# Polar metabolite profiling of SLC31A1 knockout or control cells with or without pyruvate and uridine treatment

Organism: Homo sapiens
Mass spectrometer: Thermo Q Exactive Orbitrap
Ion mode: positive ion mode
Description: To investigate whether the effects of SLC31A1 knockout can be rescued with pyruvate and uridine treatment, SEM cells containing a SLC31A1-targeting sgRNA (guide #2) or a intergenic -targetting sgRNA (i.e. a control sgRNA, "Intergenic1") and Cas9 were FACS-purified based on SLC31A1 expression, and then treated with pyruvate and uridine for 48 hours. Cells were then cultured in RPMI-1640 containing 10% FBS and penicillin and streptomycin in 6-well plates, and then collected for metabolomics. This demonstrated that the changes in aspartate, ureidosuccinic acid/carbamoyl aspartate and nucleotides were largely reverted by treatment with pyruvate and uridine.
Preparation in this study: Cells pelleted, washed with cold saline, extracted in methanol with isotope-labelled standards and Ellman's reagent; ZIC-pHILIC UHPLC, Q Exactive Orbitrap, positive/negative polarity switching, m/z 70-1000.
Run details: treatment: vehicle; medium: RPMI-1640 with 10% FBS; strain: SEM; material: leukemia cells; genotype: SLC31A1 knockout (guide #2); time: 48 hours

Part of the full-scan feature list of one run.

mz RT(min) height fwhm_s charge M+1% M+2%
384.041 8.98 2.7e5 21 - - -
347.058 8.98 2.4e5 36 - - -
312.092 8.98 2.4e5 37 - - -
73.789 8.98 1.9e5 6 - - -
789.125 8.98 1.7e5 9 - - -
85.052 8.98 1.6e5 9 - - -
446.085 8.98 1.3e5 7 - - -
234.061 8.98 1.1e5 21 - - -
308.097 8.98 9.8e4 25 - - -
385.072 8.98 8.5e4 28 - - -
346.112 8.98 8.3e4 30 - - -
363.113 8.98 6.9e4 7 - - -
168.085 8.98 6.8e4 12 - - -
158.154 9.01 3.4e5 19 - - -
339.070 9.01 2.5e5 43 - - -
111.055 9.01 2.3e5 233 - - -
848.126 9.01 2.2e5 13 - - -
200.068 9.01 1.3e5 12 - - -
327.070 9.01 1.2e5 27 - - -
115.050 9.01 8.9e4 24 - - -
249.115 9.01 7.6e4 10 - - -
177.160 9.01 6.6e4 12 - - -
377.028 9.01 6.3e4 9 - - -
265.111 9.03 3.1e5 30 - - -
73.790 9.03 2.4e5 7 - - -
130.091 9.03 2.3e5 15 - - -
147.084 9.03 2.3e5 12 - - -
429.059 9.03 1.6e5 22 - - -
259.092 9.03 1.5e5 40 - - -
414.123 9.03 1.3e5 40 - - -
321.079 9.03 1.2e5 22 - - -
216.063 9.03 1.0e5 10 - - -
434.111 9.03 9.8e4 33 - - -
155.081 9.03 8.9e4 30 - - -
376.041 9.03 8.3e4 22 - - -
156.073 9.03 7.1e4 12 - - -
74.023 9.06 3.6e5 12 - - -
492.115 9.06 2.3e5 12 - - -
281.061 9.06 2.2e5 47 - - -
301.113 9.06 1.6e5 10 - - -
686.091 9.06 9.8e4 19 - - -
244.166 9.06 8.8e4 36 - - -
299.072 9.06 8.8e4 36 - - -
431.057 9.06 8.6e4 21 - - -
309.227 9.06 7.2e4 28 - - -
368.117 9.06 6.5e4 24 - - -
272.172 9.06 5.9e4 12 - - -
88.039 9.08 4.1e5 12 - - -
157.061 9.08 3.5e5 12 - - -
134.058 9.08 3.0e5 12 - - -
543.167 9.08 2.9e5 12 1 29 -
364.097 9.08 1.8e5 27 - - -
339.102 9.08 1.8e5 25 - - -
309.092 9.08 1.6e5 9 - - -
343.113 9.08 1.5e5 22 - - -
173.092 9.08 1.5e5 15 - - -
410.072 9.08 1.4e5 25 - - -
381.112 9.08 1.4e5 15 - - -
231.061 9.08 1.3e5 12 - - -
235.092 9.08 1.3e5 7 - - -
415.097 9.08 1.2e5 13 - - -
225.039 9.08 1.0e5 28 - - -
232.101 9.08 6.9e4 10 - - -
211.071 9.08 6.8e4 19 - - -
423.124 9.08 6.4e4 24 - - -
433.108 9.11 3.9e5 37 - - -
410.128 9.11 2.1e5 46 - - -
457.129 9.11 1.5e5 9 - - -
460.054 9.11 1.3e5 36 - - -
409.096 9.11 9.4e4 34 - - -
190.071 9.13 4.1e5 13 - - -
303.082 9.13 4.1e5 19 - - -
123.055 9.13 3.7e5 53 - - -
195.077 9.13 1.8e5 19 - - -
133.020 9.13 1.1e5 13 - - -
253.092 9.13 1.1e5 18 - - -
421.108 9.13 1.0e5 53 - - -
304.113 9.13 8.7e4 7 - - -
320.108 9.13 8.3e4 12 - - -
340.086 9.16 3.2e5 16 - - -
200.055 9.16 2.1e5 18 - - -
346.063 9.16 2.0e5 25 - - -
254.087 9.16 1.3e5 15 - - -
365.106 9.16 1.3e5 52 - - -
176.055 9.16 9.8e4 12 - - -
317.047 9.16 8.9e4 9 - - -
323.144 9.16 8.7e4 15 - - -
431.092 9.16 6.7e4 22 - - -
120.044 9.16 6.1e4 16 - - -
386.118 9.16 5.6e4 12 - - -
363.052 9.18 2.1e5 16 - - -
345.042 9.18 1.6e5 16 - - -
473.118 9.18 1.2e5 7 - - -
450.105 9.18 1.0e5 10 - - -
267.098 9.18 8.8e4 10 - - -
359.060 9.18 8.2e4 9 - - -
279.090 9.18 8.1e4 7 - - -
667.132 9.18 6.9e4 12 - - -
447.111 9.18 6.1e4 19 - - -
290.098 9.20 2.9e5 10 - - -
264.071 9.20 2.6e5 15 - - -
229.082 9.20 2.2e5 18 - - -
316.063 9.20 2.2e5 15 - - -
127.039 9.20 1.9e5 19 - - -
155.045 9.20 1.3e5 21 - - -
449.089 9.20 1.3e5 40 - - -
190.082 9.20 1.2e5 21 - - -
401.069 9.20 1.1e5 27 - - -
233.066 9.20 8.1e4 18 - - -
427.098 9.20 7.8e4 12 - - -
165.113 9.20 7.5e4 27 - - -
323.108 9.23 2.5e5 19 - - -
164.055 9.23 2.3e5 16 - - -
407.081 9.23 2.1e5 28 - - -
569.144 9.23 1.8e5 27 - - -
216.050 9.23 9.4e4 49 - - -
128.071 9.23 8.1e4 16 - - -
230.113 9.23 7.9e4 15 - - -
311.108 9.23 5.4e4 13 - - -
361.182 9.25 4.1e5 13 1 15 -
364.123 9.25 3.8e5 37 - - -
144.066 9.25 2.9e5 21 - - -
305.086 9.25 1.1e5 18 - - -
389.070 9.25 9.3e4 24 - - -
358.097 9.25 8.3e4 16 - - -
309.060 9.25 4.8e4 10 - - -
196.061 9.28 1.5e5 18 - - -
296.131 9.28 1.3e5 76 - - -
381.101 9.28 5.1e4 7 - - -
180.087 9.30 2.9e5 21 - - -
88.112 9.30 1.2e5 15 - - -
507.113 9.30 1.2e5 9 - - -
100.076 9.30 6.2e4 10 - - -
148.110 9.33 3.3e5 7 - - -
369.053 9.33 2.2e5 25 - - -
173.201 9.33 2.0e5 538 - - -
494.150 9.33 1.4e5 10 - - -
530.171 9.33 1.3e5 9 - - -
554.132 9.33 1.3e5 13 - - -
101.060 9.33 1.3e5 24 - - -
412.041 9.33 1.3e5 13 - - -
227.114 9.33 1.1e5 12 - - -
85.052 9.33 1.1e5 13 - - -
528.156 9.33 1.1e5 10 - - -
205.191 9.33 1.0e5 30 - - -
175.071 9.33 9.0e4 15 - - -
237.108 9.33 8.4e4 10 - - -
500.161 9.33 7.5e4 7 - - -
470.113 9.33 7.5e4 10 - - -
332.078 9.33 7.4e4 10 - - -
79.043 9.33 7.4e4 15 - - -
177.090 9.33 7.2e4 12 - - -
158.165 9.33 6.5e4 27 - - -
245.113 9.33 6.5e4 15 - - -
148.053 9.35 3.6e5 18 - - -
172.060 9.35 2.6e5 25 - - -
85.028 9.35 1.8e5 19 - - -
153.071 9.35 1.7e5 13 - - -
384.113 9.35 1.1e5 19 - - -
96.044 9.35 1.1e5 44 - - -
80.049 9.35 1.1e5 18 - - -
470.149 9.35 9.1e4 6 - - -
365.069 9.35 8.9e4 18 - - -
480.133 9.35 8.9e4 22 - - -
449.068 9.35 8.8e4 30 - - -
131.047 9.38 2.6e5 15 - - -
510.144 9.38 9.4e4 13 - - -
338.119 9.38 7.6e4 12 - - -
189.087 9.38 7.5e4 12 - - -
482.149 9.38 7.5e4 15 - - -
329.004 9.38 7.2e4 30 - - -
75.031 9.38 7.2e4 10 - - -
163.079 9.38 6.7e4 15 - - -
130.046 9.40 4.2e5 9 - - -
537.042 9.40 3.0e5 25 1 22 -
317.082 9.40 2.4e5 7 - - -
130.058 9.40 1.2e5 10 - - -
89.055 9.40 1.1e5 15 - - -
161.165 9.40 1.1e5 19 - - -
227.103 9.40 1.0e5 31 - - -
371.040 9.40 1.0e5 10 - - -
188.092 9.40 9.9e4 21 - - -
327.007 9.40 8.0e4 31 - - -
542.136 9.40 5.8e4 10 - - -
126.128 9.40 5.0e4 10 - - -
98.096 9.40 4.8e4 7 - - -
164.091 9.40 4.8e4 13 - - -
295.113 9.43 2.8e5 12 - - -
238.045 9.43 1.9e5 7 - - -
475.047 9.43 1.9e5 13 - - -
556.148 9.43 1.1e5 16 - - -
150.076 9.43 9.3e4 10 - - -
84.064 9.43 5.1e4 9 - - -
88.076 9.45 3.6e5 427 - - -
130.090 9.45 2.2e5 16 - - -
574.159 9.45 9.7e4 18 - - -
365.126 9.45 9.0e4 18 - - -
75.100 9.45 7.6e4 33 - - -
151.096 9.45 7.1e4 25 - - -
333.176 9.45 7.0e4 7 - - -
399.128 9.48 1.8e5 9 - - -
531.137 9.48 1.3e5 6 - - -
132.121 9.48 1.3e5 22 - - -
421.334 9.48 1.1e5 40 - - -
516.152 9.50 3.5e5 7 - - -
389.120 9.50 1.9e5 10 - - -
162.055 9.50 1.3e5 34 - - -
230.140 9.50 1.1e5 56 - - -
321.053 9.53 1.4e5 19 - - -
182.165 9.53 1.4e5 507 - - -
446.067 9.53 1.2e5 9 - - -
178.123 9.53 1.2e5 39 - - -
95.060 9.53 9.4e4 22 - - -
222.029 9.55 3.5e5 12 - - -
71.073 9.55 3.3e5 12 - - -
427.105 9.55 2.7e5 10 - - -
128.143 9.55 2.7e5 10 - - -
242.126 9.55 2.7e5 13 - - -
871.193 9.55 1.7e5 9 - - -
395.159 9.55 1.5e5 10 - - -
298.096 9.55 1.5e5 18 - - -
71.072 9.55 1.2e5 19 - - -
340.027 9.55 1.2e5 18 - - -
134.045 9.58 4.0e5 13 - - -
166.026 9.58 4.0e5 15 - - -
114.091 9.58 3.7e5 31 - - -
80.973 9.58 2.7e5 9 - - -
263.049 9.58 2.0e5 12 - - -
76.458 9.58 1.8e5 10 - - -
143.154 9.58 1.6e5 31 - - -
76.457 9.58 1.0e5 12 - - -
479.075 9.58 6.4e4 16 - - -
184.057 9.60 4.2e5 18 - - -
691.132 9.60 4.2e5 12 1 41 -
184.143 9.60 4.0e5 6 - - -
306.074 9.60 2.7e5 10 - - -
186.053 9.60 2.5e5 10 - - -
376.025 9.60 1.7e5 10 - - -
184.094 9.62 3.3e5 10 - - -
463.088 9.62 2.7e5 13 - - -
368.117 9.62 1.4e5 43 - - -
345.104 9.62 1.4e5 13 - - -
115.050 9.62 5.8e4 15 - - -
104.071 9.65 4.2e5 42 - - -
187.080 9.65 2.0e5 18 - - -
172.072 9.65 1.6e5 19 - - -
180.066 9.65 1.4e5 18 - - -
199.181 9.65 1.4e5 93 - - -
194.118 9.65 1.3e5 485 - - -
558.164 9.65 1.2e5 25 - - -
144.138 9.65 1.1e5 517 - - -
216.087 9.65 8.3e4 12 - - -
160.133 9.65 6.2e4 12 - - -
261.071 9.65 6.1e4 12 - - -
543.026 9.67 1.0e5 16 - - -
184.108 9.67 8.5e4 9 - - -
448.047 9.67 7.5e4 12 - - -
134.118 9.67 7.4e4 13 - - -
347.060 9.67 6.7e4 10 - - -
309.227 9.67 6.5e4 54 - - -
378.068 9.70 2.8e5 10 - - -
364.072 9.70 1.0e5 7 - - -
416.052 9.70 9.5e4 7 - - -
146.045 9.70 5.9e4 15 - - -
140.011 9.72 3.4e5 13 - - -
195.003 9.72 2.9e5 9 - - -
164.055 9.72 1.4e5 16 - - -
190.071 9.72 1.2e5 16 - - -
196.060 9.72 1.2e5 19 - - -
320.073 9.72 1.1e5 7 - - -
233.085 9.72 8.4e4 21 - - -
190.108 9.72 8.2e4 9 - - -
247.166 9.72 8.0e4 173 - - -
174.076 9.72 7.0e4 16 - - -
332.097 9.72 6.8e4 36 - - -
447.112 9.72 6.4e4 7 - - -
101.060 9.72 6.4e4 118 - - -
482.150 9.72 5.7e4 12 - - -
452.103 9.72 5.7e4 10 - - -
290.087 9.72 4.9e4 9 - - -
356.086 9.75 2.5e5 12 - - -
250.998 9.75 1.1e5 7 - - -
190.047 9.75 8.6e4 7 - - -
132.102 9.75 5.2e4 54 - - -
234.097 9.75 5.1e4 16 - - -
932.096 9.77 3.3e5 12 1 36 -
277.055 9.77 1.4e5 24 - - -
429.058 9.77 9.5e4 10 - - -
327.070 9.77 9.2e4 9 - - -
633.081 9.77 8.1e4 15 - - -
449.103 9.77 7.9e4 75 - - -
161.165 9.77 6.4e4 83 - - -
954.068 9.77 5.0e4 6 - - -
292.114 9.80 2.7e5 34 - - -
166.063 9.80 2.3e5 21 - - -
331.065 9.80 1.2e5 22 - - -
622.028 9.80 1.2e5 13 - - -
264.091 9.80 7.1e4 15 - - -
216.050 9.80 6.8e4 36 - - -
431.092 9.80 6.6e4 15 - - -
161.129 9.80 5.5e4 18 - - -
416.139 9.80 5.2e4 16 - - -
128.071 9.80 4.1e4 19 - - -
303.082 9.82 3.8e5 19 - - -
295.113 9.82 3.3e5 7 - - -
296.097 9.82 3.2e5 44 - - -
251.088 9.82 3.0e5 9 - - -
112.039 9.82 2.7e5 34 - - -
277.103 9.82 2.2e5 7 - - -
600.049 9.82 2.1e5 12 - - -
509.043 9.82 2.0e5 16 - - -
308.097 9.82 1.7e5 36 - - -
247.093 9.82 1.7e5 45 - - -
339.070 9.82 1.4e5 27 - - -
242.066 9.82 1.2e5 28 - - -
357.081 9.82 1.1e5 81 - - -
574.160 9.82 1.0e5 31 - - -
172.061 9.82 9.9e4 18 - - -
129.066 9.82 9.6e4 18 - - -
259.092 9.82 9.5e4 18 - - -
222.097 9.82 8.4e4 35 - - -
219.098 9.82 8.0e4 10 - - -
126.055 9.82 7.5e4 40 - - -
127.039 9.82 7.4e4 25 - - -
229.082 9.82 7.1e4 39 - - -
407.117 9.82 7.1e4 21 - - -
190.200 9.82 7.0e4 15 - - -
362.107 9.82 6.4e4 57 - - -
107.008 9.82 5.9e4 9 - - -
335.058 9.82 5.3e4 34 - - -
286.103 9.82 5.0e4 13 - - -
642.029 9.85 4.0e5 13 1 30 23
877.039 9.85 2.4e5 13 1 30 -
166.014 9.85 1.6e5 21 - - -
205.082 9.85 1.5e5 12 - - -
465.991 9.85 1.3e5 21 - - -
602.156 9.85 1.1e5 55 - - -
660.041 9.85 1.1e5 12 - - -
72.044 9.85 1.0e5 12 - - -
425.128 9.85 1.0e5 21 - - -
74.023 9.85 9.5e4 24 - - -
97.027 9.85 9.0e4 12 - - -
273.119 9.85 7.9e4 24 - - -
142.050 9.85 7.4e4 34 - - -
256.030 9.85 7.0e4 10 - - -
188.055 9.85 6.9e4 30 - - -
597.999 9.85 6.8e4 18 - - -
176.055 9.85 6.8e4 15 - - -
374.107 9.85 6.4e4 43 - - -
488.003 9.85 6.4e4 16 - - -
154.050 9.85 5.4e4 18 - - -
345.081 9.85 5.3e4 7 - - -
166.095 9.85 5.3e4 15 - - -
310.113 9.85 5.0e4 12 - - -
450.004 9.87 2.4e5 10 - - -
489.114 9.87 1.3e5 16 - - -
156.029 9.87 8.5e4 46 - - -
88.112 9.87 8.0e4 118 - - -
127.050 9.87 7.0e4 43 - - -
258.080 9.87 6.9e4 39 - - -
384.093 9.87 6.7e4 13 - - -
217.082 9.87 5.7e4 27 - - -
538.141 9.87 5.7e4 12 - - -
428.271 9.87 5.5e4 9 - - -
468.016 9.87 5.3e4 7 - - -
347.096 9.90 3.1e5 13 - - -
167.068 9.90 2.1e5 16 - - -
97.028 9.90 1.7e5 15 - - -
315.058 9.90 1.4e5 15 - - -
213.087 9.90 1.2e5 36 - - -
399.249 9.90 9.7e4 172 - - -
431.043 9.90 9.2e4 10 - - -
212.043 9.90 8.4e4 7 - - -
773.145 9.90 6.3e4 6 - - -
165.114 9.90 6.2e4 74 - - -
723.088 9.90 5.5e4 9 - - -
576.175 9.90 4.9e4 12 - - -
207.077 9.90 4.2e4 6 - - -
189.196 9.92 3.5e5 69 - - -
472.129 9.92 3.1e5 114 - - -
625.111 9.92 2.8e5 13 - - -
506.014 9.92 2.0e5 28 - - -
338.119 9.92 1.7e5 66 - - -
752.064 9.92 1.4e5 10 - - -
380.118 9.92 1.2e5 60 - - -
235.056 9.92 1.0e5 22 - - -
146.980 9.92 7.7e4 104 - - -
350.107 9.92 7.2e4 77 - - -
452.321 9.92 4.8e4 18 - - -
102.128 9.95 1.8e5 262 - - -
173.056 9.95 1.6e5 45 - - -
277.150 9.95 1.4e5 16 - - -
276.118 9.95 1.2e5 19 - - -
323.108 9.95 1.1e5 33 - - -
405.008 9.95 1.0e5 12 - - -
255.065 9.95 1.0e5 9 - - -
352.123 9.95 9.2e4 24 - - -
422.035 9.95 8.9e4 12 - - -
365.119 9.95 8.5e4 24 - - -
398.128 9.95 7.6e4 48 - - -
